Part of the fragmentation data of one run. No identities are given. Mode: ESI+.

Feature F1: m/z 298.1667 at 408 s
| m/z | rel. int. |
|---|---|
| 58.970 | 44 |
| 59.994 | 39 |
| 69.988 | 39 |
| 123.044 | 47 |
| 124.055 | 46 |
| 147.973 | 46 |
| 151.045 | 41 |
| 152.046 | 46 |
| 161.063 | 44 |
| 167.069 | 204 |
| 168.076 | 46 |
| 177.181 | 43 |
| 178.069 | 46 |
| 184.939 | 44 |
| 185.974 | 48 |
| 193.086 | 188 |
| 252.030 | 48 |
| 257.248 | 131 |
| 274.080 | 52 |
| 275.257 | 66 |
| 296.146 | 68 |
| 298.164 | 999 |

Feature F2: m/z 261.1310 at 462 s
| m/z | rel. int. |
|---|---|
| 103.093 | 71 |
| 144.000 | 72 |
| 149.125 | 56 |
| 156.894 | 56 |
| 159.033 | 65 |
| 174.918 | 81 |
| 180.947 | 78 |
| 183.009 | 59 |
| 205.103 | 67 |
| 227.912 | 70 |
| 227.933 | 70 |
| 229.022 | 68 |
| 232.019 | 62 |
| 242.984 | 58 |
| 246.956 | 67 |
| 256.953 | 46 |
| 259.116 | 67 |
| 261.129 | 999 |

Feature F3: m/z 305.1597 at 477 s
| m/z | rel. int. |
|---|---|
| 81.009 | 68 |
| 175.083 | 74 |
| 177.064 | 68 |
| 179.056 | 58 |
| 201.914 | 53 |
| 211.095 | 53 |
| 218.004 | 63 |
| 218.868 | 73 |
| 231.041 | 60 |
| 232.844 | 60 |
| 233.036 | 61 |
| 235.018 | 84 |
| 238.137 | 58 |
| 259.096 | 56 |
| 259.167 | 80 |
| 262.952 | 87 |
| 264.879 | 66 |
| 276.890 | 66 |
| 281.910 | 64 |
| 302.841 | 64 |
| 303.135 | 68 |
| 305.156 | 999 |

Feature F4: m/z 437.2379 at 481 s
| m/z | rel. int. |
|---|---|
| 151.039 | 83 |
| 207.054 | 62 |
| 277.911 | 62 |
| 314.216 | 65 |
| 324.065 | 64 |
| 342.165 | 80 |
| 357.354 | 50 |
| 367.990 | 72 |
| 387.249 | 59 |
| 397.864 | 81 |
| 413.251 | 59 |
| 437.234 | 999 |

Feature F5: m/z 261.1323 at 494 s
| m/z | rel. int. |
|---|---|
| 54.917 | 66 |
| 77.911 | 50 |
| 105.091 | 57 |
| 126.047 | 58 |
| 131.006 | 68 |
| 137.986 | 57 |
| 140.924 | 72 |
| 158.870 | 47 |
| 177.947 | 53 |
| 194.106 | 61 |
| 217.945 | 56 |
| 220.926 | 47 |
| 223.906 | 61 |
| 235.947 | 68 |
| 236.938 | 63 |
| 243.028 | 58 |
| 253.020 | 52 |
| 259.160 | 111 |
| 261.132 | 999 |

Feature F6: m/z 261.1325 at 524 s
| m/z | rel. int. |
|---|---|
| 130.997 | 51 |
| 132.959 | 59 |
| 144.974 | 47 |
| 146.187 | 67 |
| 151.061 | 62 |
| 157.836 | 49 |
| 180.088 | 62 |
| 190.955 | 80 |
| 201.019 | 47 |
| 213.921 | 55 |
| 221.957 | 55 |
| 223.168 | 50 |
| 225.915 | 49 |
| 227.170 | 52 |
| 233.203 | 67 |
| 236.002 | 55 |
| 238.940 | 61 |
| 239.026 | 47 |
| 241.918 | 54 |
| 253.194 | 50 |
| 259.054 | 131 |
| 261.130 | 999 |

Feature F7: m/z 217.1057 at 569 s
| m/z | rel. int. |
|---|---|
| 47.076 | 55 |
| 58.998 | 52 |
| 109.097 | 66 |
| 113.963 | 70 |
| 150.848 | 73 |
| 153.071 | 84 |
| 158.965 | 62 |
| 161.138 | 81 |
| 164.794 | 50 |
| 177.101 | 78 |
| 191.010 | 87 |
| 195.832 | 50 |
| 196.197 | 76 |
| 206.791 | 57 |
| 217.105 | 999 |

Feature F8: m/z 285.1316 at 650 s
| m/z | rel. int. |
|---|---|
| 130.972 | 38 |
| 133.085 | 34 |
| 158.008 | 44 |
| 159.958 | 47 |
| 177.107 | 35 |
| 185.056 | 35 |
| 187.176 | 35 |
| 195.162 | 37 |
| 200.235 | 38 |
| 205.003 | 40 |
| 211.217 | 39 |
| 213.070 | 126 |
| 215.084 | 35 |
| 219.031 | 35 |
| 226.954 | 33 |
| 231.205 | 35 |
| 256.942 | 35 |
| 259.905 | 35 |
| 262.888 | 37 |
| 265.174 | 44 |
| 283.169 | 34 |
| 285.130 | 999 |

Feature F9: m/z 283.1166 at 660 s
| m/z | rel. int. |
|---|---|
| 103.079 | 31 |
| 121.102 | 27 |
| 135.116 | 31 |
| 135.945 | 29 |
| 172.008 | 32 |
| 173.020 | 26 |
| 177.118 | 29 |
| 184.136 | 30 |
| 195.095 | 30 |
| 199.119 | 31 |
| 199.912 | 32 |
| 209.243 | 27 |
| 211.056 | 224 |
| 212.062 | 50 |
| 231.941 | 35 |
| 240.203 | 36 |
| 247.232 | 27 |
| 256.018 | 37 |
| 258.866 | 28 |
| 281.098 | 85 |
| 281.176 | 49 |
| 283.114 | 999 |

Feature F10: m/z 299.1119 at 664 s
| m/z | rel. int. |
|---|---|
| 99.985 | 65 |
| 107.969 | 71 |
| 109.882 | 67 |
| 110.099 | 71 |
| 133.087 | 79 |
| 143.969 | 74 |
| 164.922 | 78 |
| 169.910 | 65 |
| 177.857 | 79 |
| 178.979 | 84 |
| 225.082 | 84 |
| 225.891 | 65 |
| 226.961 | 95 |
| 237.128 | 79 |
| 239.208 | 76 |
| 250.053 | 79 |
| 259.250 | 65 |
| 271.083 | 92 |
| 281.129 | 71 |
| 282.770 | 73 |
| 286.221 | 73 |
| 299.108 | 999 |

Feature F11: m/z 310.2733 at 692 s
| m/z | rel. int. |
|---|---|
| 196.998 | 76 |
| 220.864 | 65 |
| 225.168 | 73 |
| 250.166 | 109 |
| 272.960 | 78 |
| 273.181 | 89 |
| 284.014 | 74 |
| 285.986 | 74 |
| 294.838 | 71 |
| 296.132 | 85 |
| 308.101 | 73 |
| 308.157 | 73 |
| 310.272 | 999 |

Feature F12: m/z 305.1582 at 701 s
| m/z | rel. int. |
|---|---|
| 118.085 | 86 |
| 120.898 | 92 |
| 121.051 | 57 |
| 143.854 | 58 |
| 172.083 | 71 |
| 175.900 | 57 |
| 181.801 | 61 |
| 187.810 | 67 |
| 192.868 | 67 |
| 204.237 | 60 |
| 235.042 | 60 |
| 235.870 | 83 |
| 237.879 | 84 |
| 246.865 | 55 |
| 267.144 | 58 |
| 269.943 | 61 |
| 274.695 | 60 |
| 282.907 | 89 |
| 289.774 | 67 |
| 293.066 | 57 |
| 293.145 | 58 |
| 305.156 | 999 |

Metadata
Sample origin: Peltigera hymenina (lichen)
Instrument: maXis
Method: UHPLC C18, Maxis Q-TOF, positive ESI
Extract: 50:50 acetonitrile/water
Material: lichen surface scrape
Dataset: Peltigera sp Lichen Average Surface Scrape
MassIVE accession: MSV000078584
